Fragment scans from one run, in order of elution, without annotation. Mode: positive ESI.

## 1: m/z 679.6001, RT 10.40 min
"质荷比","相对强度 [%]"
"521.2577","100"
"661.2238","56"
"593.1812","43"
"522.2559","34"
"605.2039","26"
"611.1699","17"
"617.2683","15"
"465.1684","13"
"585.2744","11"
"662.2036","11"
"594.1946","11"
"623.1809","11"
"587.2000","10"
"453.2216","9"
"606.1509","9"
"586.2938","7"
"549.2741","7"
"561.1998","6"
"618.2484","6"
"517.1948","6"
"537.1663","6"
"550.2351","4"
"466.2072","4"
"530.2078","4"
"612.1747","4"
"529.1464","4"
"518.2147","4"
"624.1357","3"

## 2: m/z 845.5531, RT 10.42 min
"质荷比","相对强度 [%]"
"827.0544","100"
"795.0421","51"
"828.0492","45"
"796.0173","30"
"555.0472","14"
"539.0161","11"
"538.0132","5"
"505.0481","5"
"506.0074","5"
"556.0079","4"
"523.0214","4"
"829.0140","4"
"809.0508","4"
"553.0157","3"

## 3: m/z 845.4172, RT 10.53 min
"质荷比","相对强度 [%]"
"827.1014","100"
"795.0701","50"
"828.0435","42"
"796.0077","22"
"555.0387","16"
"539.0870","12"
"504.9882","6"
"538.0108","5"
"809.0443","4"
"523.0383","4"
"506.0604","3"
"552.9993","3"
"507.0324","3"
"785.0042","3"

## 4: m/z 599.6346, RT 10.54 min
"质荷比","相对强度 [%]"
"583.4231","100"
"473.2964","41"
"267.1233","30"
"555.2347","26"
"556.2890","26"
"582.3861","23"
"537.3395","20"
"581.2026","20"
"580.1542","19"
"519.1125","19"
"584.2824","15"
"328.0530","15"
"357.0186","15"
"413.9593","15"
"532.6768","13"
"467.0601","13"
"375.7462","12"
"536.8575","12"
"170.9496","11"
"314.1780","11"
"468.2407","11"
"581.4865","11"
"516.6650","11"
"522.6788","11"
"546.1781","10"
"501.5230","10"
"370.1455","10"
"560.9279","10"

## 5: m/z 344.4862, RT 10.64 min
"质荷比","相对强度 [%]"
"120.0866","100"
"300.2792","64"
"240.1937","61"
"102.1287","60"
"301.2570","19"
"297.2589","15"
"327.1936","12"
"184.1708","12"
"324.3267","10"
"326.2123","9"
"308.2172","7"
"311.1521","7"
"338.8978","6"
"325.1782","6"
"325.9171","6"
"321.7639","5"
"316.9576","5"
"277.8757","5"
"185.1420","5"
"175.0546","5"
"196.9351","5"
"307.1786","5"
"200.2407","5"
"103.0398","4"
"100.0827","4"
"213.2731","3"
"202.1403","3"
"255.9594","3"

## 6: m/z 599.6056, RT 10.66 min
"质荷比","相对强度 [%]"
"581.3467","100"
"473.3343","75"
"555.2175","70"
"583.4117","48"
"511.1951","41"
"582.4570","37"
"517.3417","31"
"423.1132","22"
"493.1816","20"
"582.1910","19"
"436.2867","18"
"580.3519","18"
"556.2950","17"
"537.0557","16"
"563.9482","14"
"565.0793","12"
"221.1438","12"
"537.3173","12"
"510.2091","12"
"324.9907","11"
"534.6263","11"
"549.9597","11"
"562.3038","11"
"303.2727","11"
"538.1774","11"
"405.1184","10"
"494.3301","10"
"397.2361","10"

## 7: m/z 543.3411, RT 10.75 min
"质荷比","相对强度 [%]"
"272.0007","100"
"525.0597","69"
"273.0275","22"
"526.0417","20"
"511.0684","15"
"243.0531","10"
"487.0811","4"
"527.9796","4"
"515.0785","4"
"244.0421","4"
"512.0693","4"
"527.0187","3"
"481.0148","3"
"497.0405","3"

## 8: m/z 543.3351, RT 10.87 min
"质荷比","相对强度 [%]"
"272.0042","100"
"525.0530","52"
"273.0112","40"
"526.0343","20"
"409.2913","13"
"511.0149","13"
"242.9697","12"
"497.0467","6"
"498.0081","6"
"527.0441","6"
"524.1957","6"
"515.0352","5"
"509.9850","5"
"527.9928","5"
"487.0995","5"
"502.3343","5"
"512.0281","4"
"529.0107","4"
"526.4215","3"

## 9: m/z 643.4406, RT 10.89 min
"质荷比","相对强度 [%]"
"624.4833","100"
"625.4613","44"
"641.3542","29"
"599.2352","29"
"626.1920","19"
"196.1077","16"
"600.3826","15"
"556.1672","13"
"459.1698","12"
"251.9910","12"
"555.4913","9"
"631.1472","9"
"555.2194","8"
"623.5295","8"
"511.1913","8"
"582.9865","8"
"608.3616","7"
"493.0978","7"
"449.1962","7"
"451.0891","6"
"575.3347","6"
"562.2927","6"
"597.1116","6"
"303.0941","6"
"488.8658","5"
"473.2736","5"
"623.0841","5"
"493.2662","5"

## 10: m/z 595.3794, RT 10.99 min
"质荷比","相对强度 [%]"
"577.2432","100"
"563.2318","49"
"578.2146","22"
"564.2440","21"
"509.2158","17"
"469.1922","16"
"511.2027","12"
"495.2073","9"
"579.2441","8"
"331.1661","7"
"510.2289","7"
"470.2040","5"
"496.2425","4"
"375.1779","4"
"533.2029","4"
"512.3245","4"
"332.1490","4"

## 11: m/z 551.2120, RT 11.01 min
"质荷比","相对强度 [%]"
"533.2179","100"
"299.1155","24"
"534.2047","24"
"393.1540","23"
"343.1224","21"
"465.2166","19"
"425.1489","17"
"273.0981","13"
"349.0886","12"
"466.2955","9"
"300.1602","7"
"236.0131","6"
"467.1548","5"
"199.0291","4"
"287.1014","4"
"451.1711","4"
"535.3151","4"
"271.0571","3"

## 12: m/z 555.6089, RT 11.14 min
"质荷比","相对强度 [%]"
"511.2097","100"
"539.2649","69"
"525.0287","64"
"371.1374","60"
"525.9829","44"
"528.9966","33"
"537.2213","25"
"467.2782","23"
"539.9286","23"
"468.1447","23"
"423.1694","21"
"449.2043","21"
"538.2061","20"
"222.0461","20"
"497.1180","19"
"503.0551","18"
"509.3215","18"
"456.4905","17"
"376.2095","17"
"493.1146","16"
"372.9864","16"
"405.1194","16"
"510.1638","16"
"506.4733","15"
"361.3362","15"
"545.2720","15"
"535.2719","15"
"470.3329","15"

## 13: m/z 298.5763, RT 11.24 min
"质荷比","相对强度 [%]"
"279.9690","100"
"207.1780","34"
"180.0513","31"
"153.0488","11"

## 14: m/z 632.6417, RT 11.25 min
"质荷比","相对强度 [%]"
"372.0530","100"
"318.0496","83"
"373.0434","18"
"319.0432","17"

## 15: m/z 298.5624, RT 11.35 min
"质荷比","相对强度 [%]"
"280.1311","100"
"180.0168","89"
"268.3226","48"
"234.9590","44"
"279.8044","29"
"270.2480","23"
"183.0836","14"
"148.0506","12"
"173.0531","12"
"181.0221","10"
"239.0528","10"
"125.1414","10"
"233.1793","5"
"109.0513","4"

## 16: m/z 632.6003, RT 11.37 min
"质荷比","相对强度 [%]"
"372.0524","100"
"318.0472","97"
"373.0602","21"
"319.0765","18"
"202.0104","4"
"374.0898","3"

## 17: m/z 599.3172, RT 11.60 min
"质荷比","相对强度 [%]"
"415.1856","100"
"555.2084","73"
"416.2096","48"
"581.4072","32"
"405.2267","30"
"597.3513","26"
"580.9936","26"
"511.2433","23"
"537.2378","22"
"556.1919","22"
"511.6222","22"
"512.2925","21"
"579.2740","17"
"564.2748","15"
"415.9066","14"
"537.9615","14"
"581.8831","14"
"553.0874","13"
"568.3285","12"
"591.1069","12"
"513.3218","12"
"272.0217","12"
"473.0219","12"
"441.3988","11"
"481.0447","11"
"584.3657","11"
"345.2091","10"
"580.5779","10"

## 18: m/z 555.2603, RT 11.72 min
"质荷比","相对强度 [%]"
"538.2895","100"
"371.1978","17"
"511.1432","10"
"526.0380","9"
"524.9928","7"
"283.0184","7"
"537.3148","6"
"539.3383","6"
"309.2375","5"
"509.3727","5"
"471.1351","5"
"257.0659","5"
"517.2849","5"
"516.4213","4"
"538.9916","4"
"273.0341","4"
"442.2343","4"
"519.1874","4"
"475.3031","4"
"424.1831","4"
"222.0668","4"
"177.0002","3"
"486.2812","3"

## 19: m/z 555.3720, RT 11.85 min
"质荷比","相对强度 [%]"
"371.1893","100"
"535.2019","89"
"511.2378","82"
"538.3379","68"
"372.1848","33"
"536.3735","33"
"537.0833","33"
"536.1334","30"
"473.8032","27"
"526.0300","25"
"327.1456","25"
"471.2225","23"
"265.1805","23"
"467.2472","22"
"509.3766","21"
"315.2081","21"
"423.2845","20"
"272.2068","20"
"510.1910","19"
"539.1757","17"
"474.2645","17"
"528.9945","17"
"536.8361","16"
"524.9344","16"
"504.3030","15"
"519.1592","15"
"360.0843","15"
"497.0149","15"

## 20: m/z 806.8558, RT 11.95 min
"质荷比","相对强度 [%]"
"645.2596","100"
"384.1296","86"
"545.2106","33"
"646.2343","23"
"385.1324","19"
"266.1032","9"
"546.2364","7"
"402.1376","7"
"647.2578","6"
"386.1824","4"
"284.1248","4"

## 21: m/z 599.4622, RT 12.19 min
"质荷比","相对强度 [%]"
"555.2313","100"
"467.1725","57"
"563.4149","45"
"556.1770","44"
"581.2529","41"
"582.3351","35"
"537.2238","31"
"468.3163","26"
"405.1338","25"
"580.3273","23"
"380.4540","20"
"539.3269","20"
"476.2094","20"
"364.7753","19"
"460.9959","18"
"449.2789","18"
"580.9238","17"
"305.1665","17"
"579.6378","16"
"533.4592","16"
"512.2065","16"
"583.2772","16"
"423.2551","16"
"461.7449","15"
"557.2621","15"
"583.7946","14"
"511.2702","14"
"452.7719","14"

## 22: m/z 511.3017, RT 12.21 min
"质荷比","相对强度 [%]"
"377.3317","100"
"378.3073","27"
"327.1483","24"
"441.1657","19"
"467.3043","15"
"493.2776","11"
"453.1439","11"
"493.0501","10"
"405.0860","9"
"198.1099","9"
"494.9309","8"
"268.1159","8"
"335.3275","7"
"369.7381","7"
"398.2854","6"
"442.1781","6"
"371.1846","6"
"487.4095","6"
"377.9616","6"
"466.1142","6"
"400.0844","6"
"451.1414","6"
"439.2138","6"
"454.1310","6"
"475.0573","6"
"385.1212","5"
"423.0235","5"
"495.3981","5"

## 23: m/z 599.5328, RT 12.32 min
"质荷比","相对强度 [%]"
"581.2680","100"
"545.3131","82"
"555.2006","70"
"582.4802","49"
"493.2949","47"
"537.2472","41"
"301.0234","38"
"589.9935","38"
"547.1156","33"
"531.1881","32"
"580.3315","29"
"580.8111","27"
"377.1497","27"
"581.9760","26"
"378.2306","26"
"511.2290","24"
"557.1770","23"
"563.8546","23"
"415.2034","22"
"579.2518","22"
"553.3087","22"
"544.1741","20"
"463.1583","20"
"467.1995","20"
"330.0542","20"
"558.1788","19"
"347.0543","18"
"306.1785","18"

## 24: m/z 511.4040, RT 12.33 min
"质荷比","相对强度 [%]"
"377.2910","100"
"441.1331","73"
"378.3276","66"
"495.1106","63"
"493.1656","52"
"442.2495","43"
"371.0512","38"
"467.2679","38"
"492.1619","37"
"455.3151","35"
"385.1230","34"
"327.1391","32"
"266.1068","29"
"454.2011","26"
"465.1324","26"
"379.1396","24"
"451.2427","24"
"359.9906","23"
"491.5091","23"
"453.2759","22"
"283.1916","21"
"354.1060","21"
"356.9937","19"
"492.4637","19"
"469.7178","17"
"313.0334","17"
"495.3603","17"
"353.0602","16"

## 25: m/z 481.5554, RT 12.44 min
"质荷比","相对强度 [%]"
"355.1602","100"
"356.2214","23"
"463.2175","16"
"462.1626","10"
"239.0600","4"
"406.2065","4"
"357.2682","4"

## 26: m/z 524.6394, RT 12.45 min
"质荷比","相对强度 [%]"
"359.2218","100"
"313.2439","73"
"360.2027","35"
"359.7104","31"
"314.2586","21"
"479.2228","14"
"358.1492","14"
"357.6823","12"
"240.1031","9"
"361.1657","7"
"389.1270","7"
"360.7084","7"
"387.1187","5"
"480.2271","5"
"461.0978","5"
"239.1911","4"
"331.2567","4"
"481.1964","4"
"315.2764","3"

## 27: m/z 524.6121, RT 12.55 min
"质荷比","相对强度 [%]"
"359.1533","100"
"313.2390","88"
"479.2532","67"
"360.1873","36"
"327.1612","32"
"359.7028","32"
"360.6820","21"
"361.1598","19"
"507.2908","18"
"505.2627","16"
"489.2396","16"
"506.2810","16"
"314.2663","14"
"467.1930","10"
"357.6945","10"
"270.2263","9"
"353.1891","9"
"508.4816","9"
"508.1730","8"
"329.2506","8"
"221.0705","8"
"465.2766","8"
"462.6926","7"
"487.1628","7"
"435.2910","7"
"264.9251","7"
"443.3194","6"
"514.7407","6"

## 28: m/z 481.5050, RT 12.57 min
"质荷比","相对强度 [%]"
"355.1832","100"
"435.2880","57"
"356.2776","23"
"240.1960","18"
"465.2458","18"
"283.1127","15"
"436.2708","14"
"377.2596","12"
"373.1675","11"
"463.2982","10"
"285.1935","10"
"462.3882","10"
"308.2637","10"
"462.1770","10"
"437.2726","9"
"339.9968","8"
"445.0352","7"
"464.9276","7"
"465.3890","7"
"464.4235","6"
"343.1086","6"
"313.0656","6"
"378.3672","6"
"250.9755","6"
"357.1100","6"
"465.8378","5"
"350.9594","5"
"284.0846","5"

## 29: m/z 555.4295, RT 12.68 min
"质荷比","相对强度 [%]"
"285.0322","100"
"535.2802","64"
"511.2191","61"
"538.2800","58"
"537.3125","56"
"371.1829","53"
"510.2835","38"
"467.1799","34"
"419.2012","30"
"536.3505","28"
"519.3733","26"
"552.3875","24"
"526.0615","24"
"423.1901","23"
"537.5453","23"
"246.8654","23"
"539.1516","21"
"448.8980","21"
"465.1331","21"
"303.1083","20"
"493.1861","18"
"512.4426","17"
"272.0417","17"
"539.3799","17"
"255.0235","17"
"387.0679","16"
"195.0714","16"
"222.0625","15"

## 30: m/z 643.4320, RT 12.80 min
"质荷比","相对强度 [%]"
"599.2808","100"
"625.4106","51"
"624.3133","44"
"556.1749","39"
"641.3283","30"
"555.2140","24"
"600.2627","24"
"196.1331","21"
"598.1042","20"
"610.3318","19"
"449.1637","19"
"565.2312","19"
"511.2425","18"
"537.2366","17"
"626.9097","17"
"625.0577","16"
"492.3031","16"
"597.3376","15"
"521.9905","15"
"579.3306","15"
"475.1612","15"
"585.1082","14"
"443.4037","13"
"623.5747","13"
"505.1824","13"
"349.1447","12"
"298.8837","12"
"469.3106","12"

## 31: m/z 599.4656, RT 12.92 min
"质荷比","相对强度 [%]"
"555.2253","100"
"581.2288","76"
"580.2092","56"
"556.1932","40"
"545.2683","35"
"511.2618","34"
"493.2082","31"
"450.2263","30"
"215.1033","29"
"560.0557","29"
"399.9925","29"
"513.2669","25"
"537.2503","25"
"441.9537","24"
"572.3196","22"
"582.2341","21"
"459.3174","21"
"583.0936","21"
"361.0530","20"
"525.2717","18"
"543.3973","18"
"490.3030","17"
"329.0222","17"
"530.5530","16"
"339.2405","16"
"581.5280","16"
"565.7722","16"
"345.1468","15"

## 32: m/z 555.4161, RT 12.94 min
"质荷比","相对强度 [%]"
"537.1378","100"
"513.1711","99"
"537.4285","82"
"371.0173","81"
"511.2405","72"
"495.1112","66"
"535.4839","53"
"371.9425","53"
"536.1658","50"
"497.1270","44"
"284.9269","39"
"533.1797","38"
"357.0249","35"
"370.7234","31"
"327.1357","31"
"496.1831","30"
"535.2740","30"
"239.1469","29"
"515.0934","28"
"478.0174","28"
"536.5835","27"
"477.0948","27"
"515.2876","26"
"523.3774","25"
"493.2073","25"
"534.0445","24"
"510.2499","24"
"284.3229","23"

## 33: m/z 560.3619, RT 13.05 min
"质荷比","相对强度 [%]"
"427.2618","100"
"542.2922","72"
"409.2931","40"
"391.2921","35"
"543.2538","34"
"401.2671","28"
"428.2644","20"
"393.3242","17"
"381.2959","14"
"383.3600","13"
"349.2904","12"
"285.1813","11"
"392.2628","11"
"325.2063","11"
"410.2831","10"
"411.2798","10"
"267.1561","8"
"516.3154","8"
"399.2447","7"
"348.2944","7"
"482.2942","7"
"364.3271","7"
"339.1781","6"
"375.4020","5"
"517.2587","5"
"199.1158","5"
"402.3213","5"
"384.3105","4"

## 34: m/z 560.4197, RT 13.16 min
"质荷比","相对强度 [%]"
"427.2746","100"
"542.2985","78"
"409.2450","43"
"543.2466","30"
"391.2957","28"
"401.2643","25"
"383.2716","19"
"516.1615","17"
"410.3021","16"
"393.2707","16"
"428.2000","15"
"381.2791","13"
"392.3178","12"
"349.2151","9"
"285.1728","8"
"384.3015","8"
"267.0776","7"
"364.2716","7"
"514.3031","6"
"399.2576","6"
"363.3042","6"
"419.2978","5"
"428.3813","5"
"269.2083","5"
"199.1112","5"
"302.1952","5"
"365.2484","4"
"382.2465","4"

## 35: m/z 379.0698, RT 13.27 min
"质荷比","相对强度 [%]"
"253.1638","100"
"309.2025","99"
"339.1252","94"
"293.1559","87"
"295.1919","76"
"251.1410","31"
"307.2036","31"
"199.1082","30"
"159.0430","29"
"283.1834","27"
"239.1143","22"
"145.1065","21"
"227.1267","21"
"267.1657","21"
"269.2006","21"
"255.1491","20"
"225.1276","19"
"185.1107","17"
"213.1495","16"
"337.1470","15"
"297.1663","15"
"281.1726","15"
"358.2889","15"
"183.1628","14"
"241.0318","14"
"171.0311","14"
"254.1045","13"
"187.1281","13"

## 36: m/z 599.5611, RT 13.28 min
"质荷比","相对强度 [%]"
"582.2229","100"
"555.2119","39"
"566.2687","31"
"583.2595","28"
"581.3278","21"
"467.1121","14"
"511.1404","13"
"265.9830","13"
"514.9478","12"
"538.2011","12"
"361.1316","12"
"284.9971","11"
"539.2823","11"
"493.2081","11"
"421.3272","10"
"423.1418","9"
"566.4227","9"
"507.2894","8"
"177.0708","8"
"339.2059","8"
"580.2490","8"
"495.1216","7"
"449.2161","7"
"537.0622","7"
"171.1090","7"
"567.9241","7"
"557.4286","7"
"265.0440","7"

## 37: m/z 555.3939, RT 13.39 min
"质荷比","相对强度 [%]"
"511.2350","100"
"537.1998","55"
"371.1972","47"
"536.2539","43"
"538.4415","42"
"508.3637","42"
"537.4255","41"
"451.2444","40"
"467.1641","40"
"319.0594","34"
"405.1900","32"
"222.0686","30"
"539.0943","29"
"379.2695","28"
"509.2103","28"
"535.8770","28"
"512.1497","25"
"509.3883","24"
"510.2594","24"
"283.2155","24"
"493.2087","23"
"534.6443","23"
"528.9980","22"
"491.4856","22"
"515.0761","22"
"468.1169","21"
"327.6795","20"
"353.1251","20"

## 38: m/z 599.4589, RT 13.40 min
"质荷比","相对强度 [%]"
"582.2698","100"
"555.2435","77"
"583.2855","46"
"285.0521","38"
"566.1970","37"
"538.2493","36"
"537.2102","27"
"512.2083","26"
"511.2158","24"
"580.4998","24"
"566.3523","22"
"423.1481","22"
"581.1434","22"
"449.1729","21"
"528.6476","20"
"539.2856","18"
"554.3104","18"
"569.2195","17"
"557.1923","16"
"425.2215","16"
"578.0564","15"
"507.0512","15"
"553.2283","15"
"415.2240","14"
"538.4746","14"
"339.1782","13"
"567.2709","13"
"247.0657","13"

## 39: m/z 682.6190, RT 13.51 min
"质荷比","相对强度 [%]"
"304.0354","100"
"379.2429","24"
"304.9863","14"
"665.2880","12"
"380.2498","10"
"599.1889","7"
"617.4513","7"
"666.2327","3"

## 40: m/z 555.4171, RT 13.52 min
"质荷比","相对强度 [%]"
"378.2169","100"
"511.1900","42"
"375.2429","37"
"537.2375","34"
"371.1933","24"
"516.3769","23"
"539.1161","23"
"535.2485","21"
"376.3140","19"
"516.7577","16"
"536.9961","15"
"469.0544","15"
"529.0676","15"
"515.4604","15"
"335.1935","15"
"483.2241","14"
"423.2798","14"
"538.2426","13"
"536.2307","12"
"497.7239","12"
"497.0580","12"
"449.2296","12"
"514.1509","12"
"499.4056","12"
"539.2939","11"
"351.1320","11"
"467.0924","11"
"515.0077","11"

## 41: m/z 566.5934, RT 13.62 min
"质荷比","相对强度 [%]"
"387.2119","100"
"341.2657","64"
"387.7243","50"
"388.2250","47"
"342.3137","19"
"388.7538","18"
"507.1942","8"
"489.2567","8"
"386.7399","7"
"389.2482","6"
"386.2357","6"
"385.7285","6"
"491.2562","5"
"415.1939","4"
"358.4077","4"
"343.1699","4"
"509.2382","3"

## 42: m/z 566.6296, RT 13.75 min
"质荷比","相对强度 [%]"
"388.2023","100"
"387.2126","95"
"551.3116","95"
"547.4003","65"
"548.4180","64"
"511.3035","51"
"341.1987","49"
"549.3160","47"
"507.3527","43"
"387.6530","41"
"311.3020","40"
"473.0984","31"
"521.1512","29"
"523.3775","28"
"534.9683","27"
"532.4645","27"
"225.0494","27"
"387.8214","25"
"435.3154","25"
"327.1567","22"
"549.6437","22"
"385.7310","22"
"548.0254","22"
"399.1127","22"
"533.9435","22"
"211.0258","20"
"463.3508","20"
"545.2181","20"

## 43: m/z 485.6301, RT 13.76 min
"质荷比","相对强度 [%]"
"316.1725","100"
"436.1609","94"
"439.3618","83"
"315.2679","74"
"283.1992","67"
"466.1179","64"
"467.1133","61"
"466.7427","53"
"469.3969","52"
"441.3031","51"
"440.3883","50"
"323.0737","50"
"392.3664","48"
"433.9905","45"
"197.0007","44"
"187.8130","41"
"402.1091","41"
"362.0219","39"
"476.2143","39"
"442.1779","38"
"438.0428","37"
"298.8968","37"
"475.9281","37"
"468.3337","36"
"362.8704","36"
"359.2686","36"
"328.2405","34"
"401.2240","34"

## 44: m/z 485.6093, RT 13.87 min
"质荷比","相对强度 [%]"
"256.2667","100"
"255.1946","89"
"467.2845","68"
"425.2251","36"
"283.2606","33"
"440.3306","30"
"391.3302","29"
"394.1469","25"
"363.0850","23"
"257.1740","23"
"466.3041","22"
"411.2306","22"
"455.1987","21"
"268.1786","20"
"322.0786","19"
"438.3596","19"
"367.3344","19"
"193.0218","18"
"453.2814","18"
"399.0407","18"
"436.0994","18"
"450.3354","18"
"465.1522","17"
"334.1156","17"
"278.1526","16"
"437.0883","16"
"423.2095","16"
"344.3058","16"

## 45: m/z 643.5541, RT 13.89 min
"质荷比","相对强度 [%]"
"597.2701","100"
"598.1721","37"
"599.1951","22"
"641.4066","16"
"625.4025","16"
"477.1932","10"
"555.2252","9"
"336.0134","9"
"599.5187","8"
"620.1489","7"
"624.3964","6"
"600.2462","6"
"626.3889","6"
"503.3665","6"
"327.1791","6"
"556.6112","6"
"583.3521","5"
"384.3941","5"
"596.3109","5"
"475.2127","5"
"520.0552","5"
"283.2781","5"
"325.1137","5"
"463.2025","5"
"609.2054","5"
"485.3339","5"
"391.3211","5"
"329.0165","5"

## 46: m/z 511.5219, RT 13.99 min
"质荷比","相对强度 [%]"
"355.1465","100"
"495.1483","98"
"343.1917","39"
"283.1450","39"
"187.1405","33"
"495.3905","32"
"327.2023","30"
"467.3620","28"
"493.2903","28"
"465.2991","26"
"492.3192","23"
"397.2111","22"
"345.0724","20"
"474.9597","20"
"354.7097","20"
"413.1464","20"
"377.2513","19"
"485.3657","19"
"371.0062","19"
"378.2726","18"
"266.9908","17"
"482.2407","17"
"349.1155","17"
"449.2065","17"
"387.1472","17"
"284.7717","16"
"467.0316","16"
"501.8281","16"

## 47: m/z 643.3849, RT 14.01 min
"质荷比","相对强度 [%]"
"599.2242","100"
"641.4048","68"
"597.2679","55"
"624.4086","39"
"600.2786","38"
"596.0790","32"
"289.0490","32"
"623.3508","28"
"625.2801","27"
"423.2279","26"
"598.2635","22"
"375.0065","22"
"545.3673","21"
"569.1301","21"
"349.1951","20"
"564.9602","19"
"543.4539","18"
"545.0757","18"
"381.1793","17"
"612.4766","17"
"625.5010","16"
"379.1468","16"
"229.8034","16"
"627.2920","15"
"596.9120","15"
"556.2286","15"
"491.5555","15"
"477.2354","15"

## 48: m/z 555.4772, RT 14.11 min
"质荷比","相对强度 [%]"
"538.5287","100"
"511.2604","75"
"539.3038","44"
"537.2893","36"
"536.5100","24"
"536.0511","22"
"535.3666","20"
"509.3870","20"
"525.0538","19"
"497.2719","18"
"386.2444","17"
"536.2607","15"
"327.1711","13"
"429.3813","12"
"222.0841","12"
"423.2722","11"
"495.5337","11"
"478.3097","11"
"235.0548","11"
"493.4821","10"
"371.0850","10"
"519.0479","10"
"371.2498","10"
"520.3508","9"
"352.3261","9"
"467.2293","9"
"356.2094","9"
"441.2763","9"

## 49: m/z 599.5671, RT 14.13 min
"质荷比","相对强度 [%]"
"582.4890","100"
"555.2310","27"
"583.3971","16"
"581.5531","15"
"467.3263","12"
"597.3010","11"
"595.3109","10"
"483.5261","10"
"580.2993","10"
"511.2097","9"
"537.2893","9"
"543.3362","8"
"433.1727","8"
"583.5676","8"
"415.3061","8"
"371.1238","8"
"581.2170","7"
"538.2927","7"
"493.1648","6"
"564.4506","6"
"466.2531","6"
"317.2477","6"
"535.3852","6"
"458.9895","6"
"450.2252","5"
"557.3430","5"
"596.3216","5"
"539.2382","5"

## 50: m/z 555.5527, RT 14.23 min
"质荷比","相对强度 [%]"
"511.2483","100"
"371.1326","41"
"539.1469","39"
"494.2248","34"
"536.0178","33"
"387.1338","33"
"537.3510","31"
"509.2784","28"
"539.3867","27"
"327.0889","23"
"510.3750","21"
"521.4525","20"
"361.1696","20"
"538.4541","20"
"536.9913","19"
"525.0316","19"
"259.1406","19"
"517.7180","18"
"429.3655","17"
"495.1157","17"
"508.0219","17"
"343.2509","17"
"537.5851","17"
"236.0708","17"
"481.1890","16"
"536.5854","16"
"512.2075","15"
"538.6768","15"

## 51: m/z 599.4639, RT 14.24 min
"质荷比","相对强度 [%]"
"555.2451","100"
"582.4017","97"
"597.3362","92"
"581.2930","80"
"562.3217","58"
"582.6498","53"
"537.1735","51"
"580.3087","47"
"423.1635","44"
"371.2701","43"
"595.3132","42"
"563.3409","41"
"449.2646","40"
"493.3467","38"
"358.8793","35"
"375.1512","35"
"415.2640","33"
"411.3988","30"
"535.1973","29"
"391.0247","29"
"538.3844","29"
"335.2004","28"
"583.3533","27"
"477.2528","27"
"509.3602","27"
"467.2254","27"
"357.1234","26"
"577.5778","26"

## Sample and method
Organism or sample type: Fungi
Mass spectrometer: amaZon X
Study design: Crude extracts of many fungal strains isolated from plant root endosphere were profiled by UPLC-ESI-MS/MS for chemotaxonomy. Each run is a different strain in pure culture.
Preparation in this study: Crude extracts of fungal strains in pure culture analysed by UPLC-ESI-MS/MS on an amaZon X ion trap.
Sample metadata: method: UPLC-ESI-MS/MS, amaZon X; material: crude extract of pure fungal culture; setting: root endosphere isolate
Study: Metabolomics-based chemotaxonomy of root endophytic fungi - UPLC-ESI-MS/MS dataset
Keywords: Endophytes, Fungi
MassIVE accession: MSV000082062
